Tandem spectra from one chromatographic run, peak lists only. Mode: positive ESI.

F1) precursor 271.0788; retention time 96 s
96.0434 19.26, 97.0460 3.02, 112.0198 10.13, 140.0155 100.00, 141.0160 4.90, 142.0142 4.90, 148.0236 3.13, 149.0048 7.59, 166.0307 12.67

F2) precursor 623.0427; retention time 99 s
331.9532 7.84, 351.9599 6.41, 353.9520 4.87, 393.9710 17.51, 413.9771 11.87, 415.9702 10.05, 455.9876 15.83, 457.9799 5.31, 475.9940 16.79, 477.9893 33.37, 540.0067 100.00, 541.0084 12.51, 558.0175 27.92, 559.0193 4.60

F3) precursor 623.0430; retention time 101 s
289.9423 4.95, 331.9544 9.06, 351.9568 5.84, 393.9695 17.82, 413.9776 12.02, 415.9721 10.92, 455.9883 15.72, 457.9835 4.12, 475.9936 17.79, 477.9912 33.02, 540.0067 100.00, 541.0104 9.77, 558.0175 26.13

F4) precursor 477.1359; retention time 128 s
159.0310 4.25, 167.0015 21.96, 185.0112 100.00, 203.0212 95.51, 204.0243 7.07, 221.0326 25.95, 313.0605 6.51, 331.0687 85.84, 332.0734 13.49, 349.0771 5.16

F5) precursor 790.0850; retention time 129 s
169.0455 50.39, 170.0511 4.81, 564.0332 3.86, 641.9913 3.10, 644.0112 100.00, 645.0138 19.92, 729.9395 3.15

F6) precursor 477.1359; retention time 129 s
123.0099 3.08, 167.0007 19.84, 185.0112 100.00, 186.0151 7.17, 203.0217 71.53, 204.0246 5.44, 221.0322 31.10, 331.0692 63.28, 332.0732 10.99, 349.0794 3.22

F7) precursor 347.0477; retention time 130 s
138.9840 93.16, 140.9980 15.32, 156.9923 100.00, 157.9956 15.41, 172.9873 13.21, 175.0059 31.86, 182.9758 14.10, 185.0102 22.66, 194.9832 16.14, 200.9836 50.15, 218.9922 25.59, 241.0514 27.54, 249.0209 32.59, 285.0405 16.87

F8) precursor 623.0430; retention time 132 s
289.9427 6.21, 331.0698 18.23, 331.9540 8.54, 351.9603 5.43, 393.9714 19.91, 413.9768 9.81, 415.9699 10.69, 455.9877 17.86, 475.9939 18.77, 477.9893 36.16, 478.9888 5.10, 540.0054 100.00, 541.0081 11.71, 558.0162 29.69

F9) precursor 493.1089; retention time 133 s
156.9934 18.85, 175.0027 17.36, 200.9823 26.46, 218.9930 48.75, 223.0401 39.84, 241.0504 39.38, 267.0319 73.24, 284.0324 28.69, 285.0417 100.00, 311.0218 30.44, 329.0303 73.54, 330.0354 20.98, 347.0407 89.89, 348.0453 18.57

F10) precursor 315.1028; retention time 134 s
109.0217 5.67, 167.0021 4.12, 169.0452 100.00, 170.0469 8.18, 183.1138 4.00, 185.0195 5.43, 187.0453 10.63, 189.0419 4.06, 193.0765 13.13, 205.0569 5.01, 211.0907 7.04, 237.0683 5.08, 255.0808 5.26, 279.0737 4.36

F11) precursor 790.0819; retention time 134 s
169.0477 45.24, 170.0507 6.59, 584.9728 3.19, 644.0118 100.00, 645.0159 18.33, 645.1388 3.87

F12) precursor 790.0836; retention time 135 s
169.0457 55.81, 191.0243 5.83, 375.0387 4.18, 558.2247 3.74, 617.6970 3.61, 644.0091 100.00, 645.0001 11.78, 646.0137 5.38, 711.9135 5.57

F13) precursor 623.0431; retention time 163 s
289.9426 5.59, 331.9532 12.09, 351.9579 7.02, 393.9694 17.13, 395.9678 5.04, 413.9753 12.66, 415.9733 14.41, 455.9870 17.51, 457.9822 5.99, 475.9910 18.00, 477.9893 42.76, 540.0056 100.00, 541.0053 12.57, 558.0182 34.41

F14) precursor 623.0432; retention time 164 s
289.9427 4.93, 290.9242 4.72, 331.9534 6.92, 351.9592 6.54, 393.9710 19.71, 413.9752 17.21, 415.9710 13.35, 455.9868 19.00, 457.9844 5.24, 475.9923 20.93, 477.9901 36.48, 540.0062 100.00, 541.0113 10.68, 558.0151 33.53

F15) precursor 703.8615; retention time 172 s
143.1166 6.52, 171.1153 6.36, 189.0850 7.69, 339.1639 7.01, 396.1856 4.93, 509.2700 3.05, 533.7540 5.06, 534.2621 5.94, 566.2921 8.83, 618.7967 100.00, 619.2983 73.63, 619.7992 16.71, 644.0109 12.99, 653.3161 3.41

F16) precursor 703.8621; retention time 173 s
129.1021 4.96, 143.1172 3.92, 171.0752 4.20, 189.0869 19.10, 339.1658 4.41, 396.1930 3.87, 509.2705 3.61, 533.7615 6.81, 534.2620 4.49, 618.7957 100.00, 619.2968 71.29, 619.7991 34.35, 620.2982 8.72, 644.0146 11.84

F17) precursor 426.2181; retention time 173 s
102.0545 12.15, 129.1013 11.30, 136.0741 14.83, 147.1118 12.87, 181.0602 14.87, 199.0725 10.02, 217.0813 52.88, 226.1543 12.71, 237.1211 12.10, 244.1647 100.00, 245.0755 20.12, 245.1669 14.03, 265.1179 15.11, 343.2395 9.54

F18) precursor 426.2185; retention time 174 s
70.0643 8.56, 86.0953 7.10, 88.0379 11.07, 102.0529 10.13, 129.0992 8.00, 130.0853 7.72, 147.1125 20.80, 154.0483 14.88, 181.0611 12.92, 217.0824 22.92, 237.1259 24.11, 244.1649 100.00, 245.0761 15.88, 245.1682 7.60

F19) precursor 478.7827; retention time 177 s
70.0644 25.95, 129.1018 31.18, 198.1242 7.11, 217.1172 100.00, 218.1216 13.92, 226.1192 7.90, 227.1395 5.39, 228.1711 8.79, 297.1892 5.07, 325.1905 17.47, 326.1882 7.90, 356.1862 5.28, 412.2192 8.42, 413.0838 7.01

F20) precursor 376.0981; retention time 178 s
111.0420 21.51, 123.0427 82.67, 137.0565 10.71, 139.0376 11.27, 165.0537 100.00, 166.0607 5.40, 185.0284 6.15, 187.0870 5.68, 205.0467 6.05, 221.0117 12.76, 257.0324 8.10, 333.0956 19.46, 339.1115 10.52, 361.0890 56.59

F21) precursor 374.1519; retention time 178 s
70.0685 4.75, 85.0274 5.23, 123.0427 100.00, 126.9777 5.72, 165.0548 50.15, 203.0015 13.28, 221.0112 12.48, 239.0248 8.62, 257.0307 12.08

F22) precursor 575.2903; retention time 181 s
171.0775 16.71, 226.1171 15.52, 284.1207 29.30, 285.1576 34.81, 301.1491 28.56, 396.1880 35.62, 410.2357 15.15, 438.2336 22.50, 454.1945 16.89, 471.2174 100.00, 472.2173 36.18, 481.2365 15.43, 509.2371 70.80, 510.2348 30.57

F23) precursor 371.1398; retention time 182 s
58.9595 4.80, 116.0733 4.54, 137.0588 100.00, 138.0631 16.89, 151.0713 3.81, 164.0477 4.08, 179.0695 43.14, 180.0720 8.02, 182.1143 4.01, 270.0710 4.21, 279.9863 5.13

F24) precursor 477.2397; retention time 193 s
72.0810 35.49, 86.0948 26.77, 102.0556 20.85, 116.0711 59.72, 117.0729 21.69, 129.0995 19.15, 136.0741 100.00, 171.1450 51.28, 199.1403 23.11, 201.1234 16.91, 217.1175 18.59, 279.1317 35.49

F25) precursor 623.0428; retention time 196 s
331.9533 9.86, 351.9602 6.85, 353.9532 4.45, 393.9704 21.17, 413.9790 14.44, 415.9732 9.26, 455.9864 17.68, 457.9833 6.77, 475.9942 20.62, 477.9885 36.99, 478.9905 6.43, 540.0065 100.00, 541.0084 13.77, 558.0173 30.16

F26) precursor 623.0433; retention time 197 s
248.9810 5.12, 289.9413 6.78, 331.9511 6.62, 393.9706 15.33, 413.9752 11.52, 415.9708 11.57, 455.9877 15.88, 457.9874 6.09, 475.9943 18.53, 477.9892 36.02, 478.9904 4.93, 540.0064 100.00, 541.0098 11.61, 558.0192 39.70

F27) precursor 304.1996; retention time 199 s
70.0640 52.34, 71.0679 6.97, 116.0688 17.10, 159.0898 9.55, 169.1327 83.15, 170.1378 7.08, 197.1284 100.00, 198.1291 9.55, 199.1329 6.01, 213.1203 13.09, 285.1227 3.54, 294.1785 4.24, 296.1958 22.25, 297.1999 3.65

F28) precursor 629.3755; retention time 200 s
286.1396 28.63, 389.2581 41.20, 435.2547 25.19, 532.3090 100.00, 622.0229 23.27

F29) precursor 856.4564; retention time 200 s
284.1250 20.47, 369.2092 4.48, 397.2090 27.22, 398.2186 5.02, 496.2758 16.80, 497.2337 6.41, 497.2778 7.18, 610.3198 13.65, 625.3259 4.53, 643.3298 100.00, 644.3343 32.45, 645.3322 7.32, 709.3873 8.97, 856.4470 18.44

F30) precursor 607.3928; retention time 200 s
70.0646 9.96, 116.0698 6.01, 169.1327 27.51, 197.1275 72.85, 198.1304 9.56, 213.1223 100.00, 214.1253 12.99, 296.1962 80.57, 297.1993 15.60, 312.1907 4.11, 367.2690 11.47, 395.2642 27.71, 396.2668 8.79, 492.3192 3.20

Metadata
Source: Homo sapiens
MS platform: maXis
Preparation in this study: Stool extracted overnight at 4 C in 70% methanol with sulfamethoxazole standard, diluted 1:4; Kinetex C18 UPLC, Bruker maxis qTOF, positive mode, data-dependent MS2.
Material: feces
Clinical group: Crohn's disease
Title: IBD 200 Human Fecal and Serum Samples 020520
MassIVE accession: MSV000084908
